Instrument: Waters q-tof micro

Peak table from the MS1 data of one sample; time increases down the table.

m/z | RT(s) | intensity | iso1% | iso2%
222.181 | 103 | 2.5e3 | 12 | -
227.165 | 103 | 2.1e3 | - | -
220.168 | 103 | 2.0e3 | - | -
198.186 | 103 | 2.0e3 | - | -
95.086 | 103 | 1.7e3 | - | -
250.178 | 103 | 8.7e3 | 18 | -
431.384 | 103 | 7.6e3 | - | -
221.175 | 103 | 7.3e3 | - | -
508.376 | 103 | 6.2e3 | - | -
244.191 | 103 | 3.2e3 | 20 | -
362.304 | 103 | 3.0e3 | - | -
425.286 | 103 | 2.3e3 | - | -
109.101 | 103 | 1.8e3 | - | -
210.185 | 103 | 1.3e3 | - | -
181.159 | 104 | 4.7e3 | - | -
338.346 | 104 | 2.0e3 | - | -
176.151 | 104 | 1.4e3 | - | -
409.310 | 104 | 2.2e3 | - | -
133.101 | 104 | 1.4e3 | - | -
510.391 | 108 | 3.1e3 | - | -
104.107 | 108 | 1.7e3 | - | -
385.386 | 111 | 1.4e3 | - | -
384.384 | 111 | 3.2e3 | - | -
591.449 | 113 | 2.7e3 | 34 | -
338.342 | 116 | 2.3e3 | - | -
456.405 | 116 | 4.1e3 | - | -
338.341 | 119 | 2.2e3 | 30 | -
102.130 | 122 | 1.4e3 | - | -
971.565 | 122 | 2.4e3 | - | -
972.567 | 123 | 1.4e3 | 54 | -
464.383 | 124 | 1.3e3 | 45 | -
310.311 | 127 | 8.3e3 | 19 | -
336.327 | 131 | 1.5e3 | - | -
436.342 | 132 | 7.8e3 | 32 | 4
167.034 | 132 | 1.1e4 | 11 | -
71.086 | 132 | 1.4e3 | - | -
279.160 | 133 | 6.7e3 | 18 | 6
367.336 | 133 | 1.4e3 | 26 | -
720.523 | 133 | 1.5e3 | 35 | -
666.367 | 133 | 2.0e3 | - | -
